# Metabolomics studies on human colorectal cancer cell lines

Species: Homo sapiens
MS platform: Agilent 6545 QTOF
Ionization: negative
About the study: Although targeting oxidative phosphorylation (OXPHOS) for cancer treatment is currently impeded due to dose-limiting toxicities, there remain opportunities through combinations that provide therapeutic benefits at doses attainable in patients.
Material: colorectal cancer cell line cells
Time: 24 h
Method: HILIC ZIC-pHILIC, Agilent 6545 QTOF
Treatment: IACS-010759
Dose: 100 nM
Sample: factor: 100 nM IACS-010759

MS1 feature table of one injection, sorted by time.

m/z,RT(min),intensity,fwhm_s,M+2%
634.640,3.45,5.2e3,31,-
279.232,3.45,4.3e3,41,-
622.610,3.45,4.3e3,33,-
825.660,3.45,3.4e3,39,-
591.612,3.45,3.3e3,32,-
664.648,3.45,2.7e3,14,-
752.550,3.46,9.1e3,38,-
303.232,3.46,9.1e3,32,-
699.551,3.46,6.0e3,37,-
754.565,3.46,4.7e3,39,-
555.270,3.46,4.3e3,24,-
890.674,3.46,3.6e3,50,-
419.251,3.47,7.8e3,43,-
429.354,3.47,4.8e3,37,-
301.216,3.47,4.8e3,29,-
877.617,3.47,4.6e3,8,-
313.197,3.47,4.4e3,6,-
394.997,3.47,4.1e3,51,-
799.644,3.47,3.8e3,29,-
617.470,3.47,3.4e3,52,-
688.502,3.47,3.1e3,9,-
301.235,3.47,3.1e3,11,-
663.644,3.47,2.4e3,9,-
61.009,3.48,4.3e3,34,-
362.261,3.48,3.1e3,42,-
299.257,3.48,3.0e3,16,-
638.606,3.48,2.6e3,20,-
285.221,3.49,6.1e3,28,-
534.558,3.49,4.8e3,37,-
195.004,3.49,4.8e3,80,-
758.572,3.49,3.8e3,9,-
675.635,3.49,3.5e3,32,-
594.988,3.49,2.7e3,6,-
194.988,3.50,9.6e3,78,-
798.640,3.50,6.5e3,39,-
253.235,3.50,4.6e3,32,-
324.152,3.50,4.5e3,26,-
339.923,3.50,3.3e3,11,-
342.244,3.50,2.9e3,39,-
656.451,3.50,2.7e3,7,-
324.174,3.50,2.6e3,18,-
361.132,3.50,2.6e3,11,-
328.233,3.51,5.7e3,33,-
781.569,3.51,5.3e3,49,-
291.159,3.51,3.7e3,57,-
600.502,3.51,3.6e3,55,-
902.633,3.51,2.8e3,5,-
904.655,3.51,2.7e3,9,-
509.284,3.51,2.4e3,6,-
534.387,3.51,2.3e3,7,-
146.039,3.51,2.1e3,5,-
624.153,3.53,5.6e3,44,-
336.326,3.53,4.9e3,44,-
621.627,3.53,3.4e3,9,-
118.016,3.53,3.2e3,65,-
271.226,3.53,3.1e3,36,-
299.150,3.53,2.5e3,6,-
831.498,3.53,2.4e3,6,-
829.689,3.53,2.4e3,15,-
207.139,3.54,7.4e3,22,-
420.251,3.54,3.2e3,7,-
248.078,3.54,3.1e3,18,-
178.099,3.54,2.6e3,8,-
304.236,3.54,2.1e3,7,-
60.994,3.55,6.5e3,49,-
882.521,3.55,4.8e3,15,-
851.607,3.55,3.2e3,17,-
277.165,3.55,3.0e3,22,-
712.525,3.56,4.2e3,20,-
227.201,3.56,4.0e3,28,-
225.148,3.56,3.6e3,59,-
863.684,3.56,3.2e3,3,-
241.215,3.56,3.0e3,7,-
859.629,3.56,2.6e3,7,-
533.412,3.56,2.4e3,5,-
235.169,3.57,1.0e4,18,-
221.172,3.57,9.2e3,26,-
267.179,3.57,7.7e3,14,-
277.144,3.57,6.2e3,26,-
235.188,3.57,4.9e3,18,-
207.155,3.57,4.2e3,28,-
590.621,3.57,2.9e3,35,-
222.158,3.57,2.9e3,16,-
620.625,3.58,5.9e3,4,-
279.178,3.58,5.8e3,22,-
711.622,3.58,4.6e3,55,-
220.165,3.58,4.2e3,5,-
251.164,3.58,3.6e3,12,-
341.226,3.58,2.6e3,12,-
731.548,3.58,2.4e3,6,-
844.975,3.58,2.3e3,6,-
808.582,3.59,5.0e3,3,-
336.347,3.59,2.8e3,14,-
258.152,3.59,2.8e3,7,-
824.565,3.59,2.4e3,17,-
874.651,3.60,1.1e4,33,-
735.526,3.60,5.5e3,62,-
313.223,3.60,3.3e3,11,-
618.578,3.60,2.5e3,3,-
220.146,3.62,9.1e3,20,-
